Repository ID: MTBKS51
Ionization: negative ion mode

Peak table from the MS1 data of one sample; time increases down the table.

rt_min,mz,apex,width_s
8.38,174.821,6.1e0,2
8.38,695.122,2.0e0,3
8.39,199.807,8.1e0,5
8.40,100.934,1.7e1,4
8.40,134.892,1.5e1,9
8.40,216.858,8.1e0,6
8.41,137.007,4.3e1,41
8.41,135.901,8.1e0,10
8.42,168.834,1.3e1,4
8.43,162.839,2.0e1,9
8.44,125.873,3.9e1,12
8.45,118.990,6.1e0,3
8.45,126.931,5.1e0,4
8.46,197.805,1.6e1,5
8.46,199.847,1.2e1,5
8.46,157.865,5.1e0,3
8.47,151.877,9.1e0,5
8.47,114.930,6.1e0,3
8.47,143.987,3.0e0,7
8.47,117.926,1.9e1,9
8.47,146.936,1.6e1,3
8.48,145.929,8.1e0,3
8.50,180.898,7.1e0,5
8.51,195.806,1.3e1,5
8.51,161.861,1.1e1,5
8.52,160.847,2.0e1,3
8.52,134.984,1.0e1,6
8.52,134.894,1.7e1,9
8.52,144.926,8.3e0,4
8.53,112.983,8.4e0,9
8.53,216.845,6.3e0,4
8.53,212.833,2.0e0,5
8.54,145.933,1.1e1,3
8.55,114.934,1.3e1,3
8.55,151.875,8.1e0,4
8.56,197.806,2.3e1,4
8.56,134.992,1.2e1,7
8.56,178.975,1.0e1,10
8.57,115.918,3.6e1,29
8.58,136.891,1.0e1,7
